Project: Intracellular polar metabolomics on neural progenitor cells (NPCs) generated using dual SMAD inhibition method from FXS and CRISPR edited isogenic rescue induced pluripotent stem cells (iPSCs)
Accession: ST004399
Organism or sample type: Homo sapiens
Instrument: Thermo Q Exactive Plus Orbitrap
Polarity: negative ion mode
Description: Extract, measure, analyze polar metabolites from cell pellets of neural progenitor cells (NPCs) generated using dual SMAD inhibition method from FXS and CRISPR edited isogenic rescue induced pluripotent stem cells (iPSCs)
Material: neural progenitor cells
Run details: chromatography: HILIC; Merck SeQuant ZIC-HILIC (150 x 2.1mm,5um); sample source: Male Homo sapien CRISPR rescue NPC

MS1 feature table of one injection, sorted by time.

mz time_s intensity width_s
133.040 259 5.0e5 11
119.024 259 4.6e5 20
184.062 259 4.4e5 13
214.073 259 4.3e5 14
190.073 259 4.3e5 13
116.024 259 4.2e5 13
158.046 259 4.0e5 13
185.082 259 3.8e5 14
89.013 259 3.7e5 6
96.055 259 3.6e5 20
200.094 259 3.5e5 22
135.055 259 3.4e5 14
150.030 259 3.3e5 14
161.082 259 3.3e5 22
119.060 259 3.2e5 36
120.019 259 3.2e5 7
196.062 259 3.2e5 13
174.066 259 3.1e5 6
156.056 259 3.1e5 14
228.089 259 3.0e5 4
134.071 259 3.0e5 36
212.094 259 3.0e5 14
155.035 259 2.9e5 7
162.078 259 2.8e5 20
211.073 259 2.8e5 13
200.057 259 2.7e5 20
188.057 259 2.7e5 37
158.071 259 2.7e5 19
147.030 259 2.5e5 11
205.072 259 2.5e5 7
239.105 259 2.3e5 5
169.051 259 2.3e5 21
142.040 259 2.3e5 14
166.061 259 2.2e5 22
199.062 259 2.2e5 91
230.104 259 2.1e5 10
176.046 259 2.1e5 7
158.035 259 2.1e5 19
203.057 259 2.0e5 14
199.073 259 2.0e5 20
191.093 259 2.0e5 58
229.084 259 2.0e5 5
162.030 259 2.0e5 16
185.046 259 1.9e5 11
226.073 259 1.9e5 4
223.073 259 1.8e5 4
242.104 259 1.8e5 10
217.073 259 1.8e5 6
255.100 259 1.7e5 11
122.071 259 1.7e5 20
230.068 259 1.7e5 7
172.051 259 1.6e5 7
108.032 259 1.5e5 19
201.088 259 1.5e5 40
224.094 259 1.5e5 13
189.041 259 1.4e5 13
137.046 259 1.4e5 10
170.046 259 1.4e5 13
232.084 259 1.4e5 11
269.116 259 1.3e5 11
112.970 259 1.3e5 13
244.084 259 1.3e5 13
257.115 259 1.3e5 6
178.072 259 1.3e5 11
215.093 259 1.3e5 7
144.019 259 1.2e5 10
137.071 259 1.2e5 7
220.084 259 1.2e5 3
207.088 259 1.1e5 11
146.045 259 1.1e5 16
267.100 259 1.1e5 11
249.089 259 1.0e5 5
155.045 259 1.0e5 33
95.060 259 1.0e5 49
216.052 259 1.0e5 7
215.068 259 9.6e4 14
271.095 259 9.5e4 4
126.030 259 8.7e4 9
227.068 259 8.6e4 6
181.071 259 8.4e4 9
268.095 259 8.3e4 6
123.066 259 8.0e4 11
226.084 259 7.9e4 4
241.120 259 7.9e4 6
78.958 259 7.4e4 9
296.127 259 7.4e4 4
231.100 259 7.3e4 11
103.002 259 7.0e4 19
229.072 259 6.9e4 32
221.067 259 6.9e4 4
229.109 259 6.8e4 4
259.095 259 6.8e4 13
192.052 259 6.6e4 7
238.084 259 6.6e4 11
270.111 259 6.5e4 4
162.066 261 6.8e5 22
108.019 261 6.2e5 20
99.019 261 5.9e5 19
110.035 261 5.9e5 52
95.024 261 4.9e5 22
